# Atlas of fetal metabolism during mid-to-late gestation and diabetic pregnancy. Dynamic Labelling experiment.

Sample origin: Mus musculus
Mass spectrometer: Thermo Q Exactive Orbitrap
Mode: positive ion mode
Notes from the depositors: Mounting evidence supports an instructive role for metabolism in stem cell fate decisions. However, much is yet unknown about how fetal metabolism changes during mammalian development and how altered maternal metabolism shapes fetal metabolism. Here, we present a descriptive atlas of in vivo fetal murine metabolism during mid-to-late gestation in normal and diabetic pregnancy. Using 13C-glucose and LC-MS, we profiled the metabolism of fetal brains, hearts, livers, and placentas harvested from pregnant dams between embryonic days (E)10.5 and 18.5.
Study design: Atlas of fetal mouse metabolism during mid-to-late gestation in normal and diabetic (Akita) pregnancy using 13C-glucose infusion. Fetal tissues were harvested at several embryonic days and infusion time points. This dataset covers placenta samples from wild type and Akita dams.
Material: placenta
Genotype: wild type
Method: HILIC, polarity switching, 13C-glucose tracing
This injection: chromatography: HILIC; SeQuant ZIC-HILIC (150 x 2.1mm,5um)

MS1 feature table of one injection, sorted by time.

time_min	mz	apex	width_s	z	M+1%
6.51	131.0814	3.4e4	9	-	-
6.51	170.1172	2.3e4	36	-	-
6.51	279.1183	2.1e4	13	-	-
6.51	150.0759	1.8e4	13	-	-
6.51	161.0959	1.6e4	36	-	-
6.51	284.1336	1.4e4	20	-	-
6.51	154.0441	1.4e4	36	-	-
6.51	226.1069	1.4e4	33	-	-
6.56	212.1051	1.3e5	30	-	-
6.56	87.0445	1.3e5	16	-	-
6.56	269.0391	1.3e5	13	-	-
6.56	193.0944	1.2e5	16	-	-
6.56	228.0532	1.1e5	13	-	-
6.56	178.1071	9.7e4	16	-	-
6.56	162.0759	9.6e4	33	-	-
6.56	192.0499	5.9e4	20	-	-
6.56	98.9846	5.6e4	13	-	-
6.56	270.1190	5.1e4	16	-	-
6.56	144.0654	4.8e4	33	-	-
6.56	174.0395	4.6e4	16	-	-
6.56	80.9483	3.4e4	16	-	-
6.56	472.2385	3.1e4	13	-	-
6.56	163.0599	3.0e4	10	-	-
6.56	163.0711	2.7e4	13	-	-
6.56	210.0970	2.6e4	13	-	-
6.56	190.0346	2.5e4	16	-	-
6.56	254.0688	2.5e4	10	-	-
6.56	250.0352	2.3e4	13	-	-
6.56	111.0443	2.2e4	13	-	-
6.56	209.0684	2.1e4	13	-	-
6.56	208.0452	1.8e4	10	-	-
6.56	172.0965	1.8e4	17	-	-
6.56	309.0410	1.7e4	13	-	-
6.56	279.1584	1.6e4	33	-	-
6.56	283.1645	1.6e4	33	-	-
6.56	232.0923	1.2e4	13	-	-
6.56	124.0393	1.1e4	30	-	-
6.56	254.1065	8.1e3	17	-	-
6.56	331.1103	7.7e3	27	-	-
6.61	95.0607	1.1e5	22	-	-
6.61	203.0149	1.0e5	16	-	-
6.61	204.0976	9.7e4	16	-	-
6.61	276.1435	8.4e4	13	-	-
6.61	204.0864	6.5e4	29	-	-
6.61	334.1388	6.2e4	13	-	-
6.61	222.0967	6.1e4	20	-	-
6.61	384.1490	5.4e4	30	-	-
6.61	138.0548	4.4e4	33	-	-
6.61	202.0679	3.9e4	20	-	-
6.61	344.0898	3.5e4	13	-	-
6.61	235.0918	3.3e4	16	-	-
6.61	241.1538	3.2e4	36	-	-
6.61	186.0760	3.2e4	29	-	-
6.61	230.1134	2.4e4	17	-	-
6.61	366.1383	2.3e4	27	-	-
6.61	159.0763	2.1e4	23	-	-
6.61	145.0493	2.0e4	33	-	-
6.61	232.0427	1.9e4	17	-	-
6.61	154.0861	1.9e4	30	-	-
6.61	188.1281	1.6e4	17	-	-
6.61	256.0902	1.6e4	13	-	-
6.61	263.0816	1.3e4	27	-	-
6.61	294.0319	1.2e4	13	-	-
6.61	391.9595	1.2e4	13	-	-
6.61	100.0396	1.2e4	27	-	-
6.61	201.1231	8.9e3	13	-	-
6.61	139.0752	8.5e3	27	-	-
6.61	113.0598	8.2e3	27	-	-
6.61	109.0651	8.0e3	30	-	-
6.61	112.0395	7.7e3	23	-	-
6.61	339.3442	7.5e3	27	-	-
6.61	151.1116	6.8e3	17	-	-
6.67	203.0524	1.1e5	17	-	-
6.67	233.0628	8.2e4	14	-	-
6.67	127.0502	7.4e4	17	-	-
6.67	236.0723	4.1e4	26	-	-
6.67	102.1280	4.0e4	27	-	-
6.67	239.1492	2.9e4	20	-	-
6.67	170.0961	2.3e4	36	-	-
6.67	422.1046	2.0e4	20	-	-
6.67	186.0869	1.6e4	17	-	-
6.67	187.0710	1.5e4	14	-	-
6.67	396.9152	1.1e4	17	-	-
6.67	279.1003	1.0e4	14	-	-
6.67	230.0270	9.1e3	17	-	-
6.73	406.1308	1.3e5	20	1	17
6.73	88.0761	1.3e5	124	-	-
6.73	241.1288	1.3e5	17	-	-
6.73	275.1343	2.9e4	17	-	-
6.73	212.0642	2.0e4	14	-	-
6.73	117.0659	1.8e4	33	-	-
6.73	98.0967	1.4e4	33	-	-
6.73	107.0705	1.3e4	36	-	-
6.73	74.0970	1.2e4	36	-	-
6.73	405.1983	1.2e4	30	-	-
6.73	143.0813	1.1e4	33	-	-
6.73	151.0964	7.6e3	17	-	-
6.79	286.1391	6.8e4	20	-	-
6.79	322.1058	5.8e4	10	-	-
6.79	288.0116	5.5e4	14	-	-
6.79	219.0971	4.2e4	14	-	-
6.79	223.0805	4.1e4	27	-	-
6.79	136.0617	2.3e4	30	-	-
6.79	183.0432	2.0e4	17	-	-
6.79	174.1122	1.8e4	17	-	-
6.79	169.0494	1.4e4	20	-	-
6.79	279.0470	1.4e4	17	-	-
6.79	187.0600	1.3e4	20	-	-
6.79	123.0441	1.2e4	23	-	-
6.79	159.1127	1.1e4	27	-	-
6.79	116.1071	9.6e3	30	-	-
6.79	173.1365	9.1e3	27	-	-
6.79	225.1230	7.4e3	20	-	-
6.84	110.0714	9.7e4	17	-	-
6.84	164.0291	9.0e4	16	-	-
6.84	264.1071	6.4e4	23	-	-
6.84	332.0745	5.8e4	13	-	-
6.84	216.0860	5.5e4	13	-	-
6.84	187.1073	4.5e4	16	-	-
6.84	423.1815	3.9e4	26	-	-
6.84	320.0734	3.9e4	13	-	-
6.84	198.0425	3.5e4	16	-	-
6.84	205.1183	3.1e4	13	-	-
6.84	246.0966	2.3e4	20	-	-
6.84	109.0762	1.9e4	36	-	-
6.84	126.0913	1.9e4	36	-	-
6.84	227.1022	1.7e4	30	-	-
6.84	193.0815	1.6e4	17	-	-
6.84	245.1126	1.6e4	30	-	-
6.84	212.1142	1.6e4	20	-	-
6.84	195.0875	1.5e4	36	-	-
6.84	124.0506	1.4e4	30	-	-
6.84	231.1336	1.1e4	30	-	-
6.84	217.0811	9.3e3	23	-	-
6.84	154.0490	9.3e3	30	-	-
6.84	127.0866	8.4e3	30	-	-
6.84	183.1012	7.8e3	20	-	-
6.89	213.0938	8.4e4	35	-	-
6.89	252.1436	8.2e4	16	-	-
6.89	574.0931	7.8e4	13	-	-
6.89	247.1283	6.3e4	13	-	-
6.89	256.0808	6.2e4	13	-	-
6.89	144.9819	6.0e4	29	-	-
6.89	174.0759	5.7e4	13	-	-
6.89	121.0627	5.5e4	13	-	-
6.89	146.0810	4.8e4	16	-	-
6.89	121.0284	4.7e4	13	-	-
6.89	173.0918	3.8e4	13	-	-
6.89	128.0706	3.3e4	16	-	-
6.89	125.0709	3.1e4	16	-	-
6.89	246.1804	2.7e4	13	-	-
6.89	98.0604	2.5e4	16	-	-
6.89	147.0762	2.3e4	27	-	-
6.89	214.0708	2.1e4	13	-	-
6.89	283.2818	2.0e4	33	-	-
6.89	215.0654	2.0e4	10	-	-
6.89	232.0809	1.9e4	13	-	-
6.89	502.2739	1.9e4	13	-	-
6.89	280.2628	1.9e4	36	-	-
6.89	126.0549	1.5e4	30	-	-
6.89	170.1286	1.1e4	23	-	-
6.89	298.0960	9.8e3	27	-	-
6.89	358.1963	9.2e3	13	-	-
6.89	155.0700	8.4e3	30	-	-
6.89	204.0438	7.8e3	30	-	-
6.95	174.0871	1.1e5	16	1	11
6.95	247.1393	1.1e5	16	-	-
6.95	354.0762	6.5e4	13	-	-
6.95	401.2134	5.6e4	16	-	-
6.95	124.0869	4.3e4	36	-	-
6.95	244.0745	2.2e4	23	-	-
6.95	419.3144	2.1e4	33	-	-
6.95	260.1713	1.9e4	13	-	-
6.95	215.1022	1.6e4	16	-	-
6.95	72.0814	1.3e4	30	-	-
6.95	179.0633	5.8e3	23	-	-
7.00	106.0865	3.4e4	20	-	-
7.00	307.0253	3.1e4	13	-	-
7.00	146.9802	3.0e4	23	-	-
7.00	161.0918	2.1e4	13	-	-
7.00	314.1461	1.2e4	36	-	-
7.05	231.1444	6.6e4	9	-	-
7.05	111.0554	5.9e4	28	-	-
7.11	114.0550	9.3e4	13	-	-
7.11	279.0926	7.3e4	741	-	-
7.16	132.0988	1.2e5	22	-	-
7.16	130.1590	1.1e5	216	-	-
7.16	72.0555	9.7e4	12	-	-
7.16	446.1583	8.7e4	15	-	-
7.16	240.0987	5.8e4	12	-	-
7.16	344.0721	4.2e4	18	-	-
7.21	87.0557	1.2e5	12	-	-
7.21	86.0959	1.2e5	15	-	-
7.21	87.0791	1.1e5	12	-	-
7.21	71.0727	1.0e5	12	-	-
7.21	98.9817	5.8e4	12	-	-
7.21	91.0546	3.4e4	336	-	-
7.26	751.0926	1.3e5	12	-	-
7.26	110.0073	8.1e4	9	-	-
7.31	90.0917	8.7e4	464	-	-
7.36	92.0168	1.0e5	13	-	-
7.36	523.0466	9.3e4	19	-	-
7.36	83.0608	5.8e4	73	-	-
7.36	291.1178	5.3e4	13	-	-
7.42	398.0319	1.1e5	22	-	-
7.42	170.0574	7.9e4	16	-	-
7.42	272.0781	7.1e4	32	-	-
7.42	147.0658	5.4e4	10	-	-
7.42	212.0823	5.3e4	41	-	-
7.42	102.1280	5.1e4	19	-	-
7.42	206.0478	3.4e4	20	-	-
7.47	131.0468	1.3e5	16	-	-
7.47	85.0482	1.1e5	16	-	-
7.47	358.1633	8.6e4	16	-	-
7.47	130.0433	7.3e4	16	-	-
7.47	152.0313	6.5e4	10	-	-
7.47	367.1490	6.2e4	16	-	-
7.47	112.0394	4.3e4	19	-	-
7.47	112.1159	2.5e4	29	-	-
7.47	161.0917	1.8e4	16	-	-
7.47	172.0965	1.5e4	22	-	-
7.53	717.1134	1.0e5	13	-	-
7.53	225.1228	5.3e4	16	-	-
7.53	128.0817	4.3e4	10	-	-
7.53	130.0326	2.6e4	13	-	-
7.53	130.0650	2.0e4	13	-	-
7.53	581.1383	1.9e4	13	-	-
7.53	290.2681	1.7e4	29	-	-
7.53	448.0290	1.2e4	13	-	-
7.53	109.0650	9.9e3	26	-	-
7.58	330.0939	1.1e5	23	-	-
7.58	155.0425	8.3e4	16	-	-
7.58	97.0278	7.3e4	13	-	-
7.58	116.0344	5.8e4	23	-	-
7.58	127.0865	4.9e4	16	-	-
7.58	278.1240	4.2e4	19	-	-
7.58	392.0328	4.0e4	16	-	-
7.58	940.9805	3.0e4	23	-	-
7.58	386.0254	2.8e4	13	-	-
7.58	374.0655	1.5e4	13	-	-
7.58	311.1230	1.3e4	16	-	-
7.58	366.2094	1.1e4	35	-	-
7.63	261.1440	8.9e4	16	-	-
7.63	686.0964	8.3e4	16	1	28
7.63	378.1147	7.0e4	19	-	-
7.63	524.0562	6.4e4	16	-	-
7.63	260.0733	4.5e4	19	-	-
7.63	941.0812	2.7e4	16	-	-
7.63	87.0164	2.0e4	16	-	-
7.63	73.9013	1.6e4	13	-	-
7.63	187.1263	1.3e4	29	-	-
7.63	111.0806	1.0e4	22	-	-
7.63	213.1593	1.0e4	22	-	-
7.63	226.1799	9.2e3	16	-	-
7.69	542.0671	1.2e5	16	1	21
7.69	323.1440	1.0e5	16	-	-
7.69	212.1044	8.8e4	25	-	-
7.69	320.2171	8.8e4	16	-	-
7.69	238.0915	8.0e4	19	-	-
7.69	268.1021	7.9e4	16	-	-
7.69	220.0812	7.3e4	19	-	-
7.69	295.1128	6.1e4	16	-	-
7.69	428.0351	5.7e4	16	-	-
7.69	178.1223	3.4e4	29	-	-
7.69	219.0472	2.8e4	16	-	-
7.69	112.1080	2.7e4	16	-	-
7.69	232.0811	2.6e4	19	-	-
7.69	212.0781	2.5e4	22	-	-
7.69	345.1257	2.5e4	16	-	-
7.69	317.0946	2.4e4	13	-	-
7.69	180.0865	2.3e4	19	-	-
7.69	128.0705	2.2e4	41	-	-
7.69	261.1548	2.1e4	10	-	-
7.69	360.1044	2.1e4	13	-	-
7.69	724.0807	1.8e4	16	-	-
7.69	244.1651	1.7e4	22	-	-
7.69	248.1122	1.7e4	16	-	-
7.69	389.1769	1.6e4	13	-	-
7.69	157.0970	1.6e4	155	-	-
7.69	117.0659	1.6e4	38	-	-
7.69	227.1022	1.6e4	22	-	-
7.69	160.0967	1.5e4	112	-	-
7.69	199.1691	1.5e4	35	-	-
7.69	139.0500	1.4e4	92	-	-
7.69	371.0225	1.2e4	22	-	-
7.69	143.0394	1.2e4	35	-	-
7.69	314.1458	9.5e3	23	-	-
7.74	212.0841	1.2e5	102	-	-
7.74	159.1125	9.2e4	19	-	-
7.74	951.1816	9.0e4	13	-	-
7.74	266.1227	7.4e4	16	-	-
7.74	252.0531	7.0e4	19	-	-
7.74	202.0706	3.7e4	28	-	-
7.74	293.0972	3.4e4	16	-	-
7.74	288.1187	2.4e4	16	-	-
7.74	161.1363	2.4e4	26	-	-
7.74	306.0922	2.1e4	25	-	-
7.74	167.0336	1.8e4	12	-	-
7.74	295.0951	1.8e4	13	-	-
7.74	276.1549	1.7e4	13	-	-
7.74	158.0810	1.6e4	109	-	-
7.74	122.0811	1.4e4	38	-	-
7.79	101.0600	1.2e5	16	-	-
7.79	364.0629	1.1e5	19	1	14
7.79	575.1406	1.1e5	12	1	20
7.79	315.0789	1.0e5	32	1	13
7.79	212.0864	1.0e5	28	-	-
7.79	100.0760	9.9e4	22	-	-
7.79	673.1890	6.7e4	12	1	20
7.79	635.1567	5.3e4	16	-	-
7.79	204.1339	5.3e4	16	-	-
7.79	361.1819	4.7e4	16	-	-
7.79	597.1222	4.6e4	16	-	-
7.79	330.0788	2.5e4	12	-	-
7.79	215.0547	2.2e4	16	-	-
7.79	361.1704	2.2e4	12	-	-
7.79	121.0284	2.2e4	16	-	-
7.79	499.1608	1.9e4	12	-	-
7.79	190.0142	1.8e4	16	-	-
7.79	673.3490	1.6e4	13	-	-
7.79	247.0930	1.1e4	19	-	-
7.79	119.0855	9.6e3	23	-	-
7.84	568.1831	1.3e5	22	1	19
7.84	363.1354	1.0e5	13	-	-
7.84	190.0706	9.5e4	16	-	-
7.84	227.1132	8.7e4	13	-	-
7.84	172.0601	5.2e4	16	-	-
7.84	332.0377	5.0e4	19	-	-
7.84	190.0253	4.9e4	13	-	-
7.84	249.1439	3.9e4	13	-	-
7.84	135.0221	3.8e4	13	-	-
7.84	245.1124	3.5e4	25	-	-
7.84	546.2009	3.0e4	28	-	-
7.84	379.1302	2.9e4	13	-	-
7.84	276.1181	2.8e4	13	-	-
7.84	272.1711	2.6e4	35	-	-
7.84	213.1230	2.5e4	28	-	-
7.84	231.1335	2.2e4	31	-	-
7.84	344.0650	2.2e4	12	-	-
7.84	370.0703	2.0e4	25	-	-
7.84	145.0606	1.6e4	13	-	-
7.84	521.1430	1.4e4	16	-	-
7.84	212.0632	1.1e4	25	-	-
7.89	148.0531	1.2e5	16	-	-
7.89	473.1599	1.2e5	13	-	-
7.89	503.1290	1.1e5	13	-	-
7.89	309.1283	6.8e4	16	-	-
7.89	525.1110	6.6e4	13	-	-
7.89	118.0559	5.0e4	9	-	-
7.89	308.0895	4.9e4	16	-	-
7.89	150.0757	4.5e4	13	-	-
7.89	175.0709	4.3e4	16	-	-
7.89	212.1083	4.1e4	25	-	-
7.89	331.1101	2.7e4	25	-	-
7.89	116.1070	2.6e4	19	-	-
7.89	198.0888	2.2e4	22	-	-
7.89	292.0453	1.4e4	13	-	-
7.89	125.0960	9.3e3	19	-	-
7.89	100.1123	9.0e3	82	-	-
7.95	119.0582	1.2e5	16	-	-
7.95	427.1496	9.3e4	16	-	-
7.95	149.0573	8.7e4	16	-	-
7.95	471.1024	7.9e4	12	-	-
7.95	195.0025	6.8e4	12	-	-
7.95	254.0182	6.7e4	12	-	-
7.95	260.0263	6.3e4	12	-	-
7.95	85.0288	4.9e4	16	-	-
7.95	460.1926	4.4e4	12	-	-
7.95	100.0508	4.3e4	12	-	-
7.95	252.1071	3.7e4	12	-	-
7.95	269.1141	3.4e4	16	-	-
7.95	448.1200	3.1e4	16	-	-
7.95	226.0371	2.8e4	12	-	-
7.95	72.0562	2.6e4	12	-	-
7.95	86.0968	2.3e4	41	-	-
7.95	172.0714	2.2e4	12	-	-
7.95	214.0707	1.9e4	19	-	-
7.95	584.1563	1.5e4	16	-	-
7.95	96.0892	1.0e4	25	-	-
7.95	128.1071	9.4e3	29	-	-
8.00	148.0657	1.2e5	13	-	-
8.00	118.0567	6.8e4	9	-	-
8.00	118.0649	6.6e4	16	-	-
8.00	265.1386	6.1e4	16	-	-
8.00	246.1555	5.8e4	22	-	-
8.00	164.0913	5.8e4	16	-	-
8.00	170.0423	5.1e4	22	-	-
8.00	175.1075	5.0e4	16	-	-
8.00	131.0469	3.7e4	16	-	-
8.00	693.2529	2.8e4	12	-	-
8.00	196.0601	2.3e4	12	-	-
8.00	123.0804	1.2e4	89	-	-
8.00	123.1168	9.1e3	25	-	-
8.05	115.0867	7.2e4	19	-	-
8.05	114.0551	5.5e4	12	-	-
8.05	168.0686	4.9e4	109	-	-
8.05	306.1285	4.6e4	19	-	-
8.05	425.0429	3.5e4	22	-	-
8.05	276.1659	3.2e4	31	-	-
8.05	130.0974	2.6e4	25	-	-
